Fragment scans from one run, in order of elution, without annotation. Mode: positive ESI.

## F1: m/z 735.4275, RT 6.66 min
- above 50% of base peak: 735.4319
- 5-20%: 184.0736 308.7062 723.5300
- below 5%: 167.0607 181.8421 403.0427 409.9932

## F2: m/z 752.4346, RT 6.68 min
- above 50% of base peak: 752.4367
- 20-50%: 184.0734
- 5-20%: 734.4256
- below 5%: 174.0952 446.6854 596.3218 652.3515 692.8958 718.4258 723.6378

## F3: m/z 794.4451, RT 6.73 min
- above 50% of base peak: 776.4333 794.4414
- 20-50%: 184.0741
- 5-20%: 175.0287 433.4949 668.3478 723.6699 740.9954 760.4431
- below 5%: 164.9057

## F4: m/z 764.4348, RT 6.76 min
- above 50% of base peak: 764.4367
- 20-50%: 184.0732 746.4354
- below 5%: 214.9767 363.9663 513.3051 664.3501 723.6226 730.4358 740.1960

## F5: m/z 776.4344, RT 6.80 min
- above 50% of base peak: 776.4360
- 20-50%: 184.0736 758.4243
- 5-20%: 72.0144 742.4339
- below 5%: 54.9454 104.9411 148.0409 723.6561 740.4108

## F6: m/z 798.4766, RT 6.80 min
- above 50% of base peak: 798.4781
- 5-20%: 221.0622 303.9587 458.2108 723.5037

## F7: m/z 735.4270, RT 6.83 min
- above 50% of base peak: 735.4296
- 5-20%: 184.0746 723.7648
- below 5%: 74.9420 113.1018 202.8505 396.3420 626.7660 705.5958 723.8845

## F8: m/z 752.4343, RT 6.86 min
- above 50% of base peak: 752.4342
- 20-50%: 70.9808 184.0738 734.4261
- 5-20%: 70.9786 718.4265 723.7290
- below 5%: 225.9025 492.6620 669.7130

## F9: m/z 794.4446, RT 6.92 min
- above 50% of base peak: 794.4406
- 20-50%: 184.0735 776.4393
- 5-20%: 723.7112 760.4370
- below 5%: 238.9433 264.2424 341.8802 587.8904

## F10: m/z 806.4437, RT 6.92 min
- above 50% of base peak: 806.4464
- 5-20%: 71.9161 184.0739
- below 5%: 159.8733 248.2974 299.9991 388.1057 437.9906 723.7527 727.6689

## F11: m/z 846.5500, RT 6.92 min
- above 50% of base peak: 846.5487
- 20-50%: 828.5363
- 5-20%: 723.5991
- below 5%: 87.9246 104.8938 299.9982 307.3288

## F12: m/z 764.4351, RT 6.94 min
- above 50% of base peak: 764.4367
- 20-50%: 184.0733 746.4326
- below 5%: 58.9663 79.9757 162.0703 475.1753 512.8630 636.4465 730.4299

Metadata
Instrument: Q Exactive
Run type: standard
Material: lipid standard mix
Project: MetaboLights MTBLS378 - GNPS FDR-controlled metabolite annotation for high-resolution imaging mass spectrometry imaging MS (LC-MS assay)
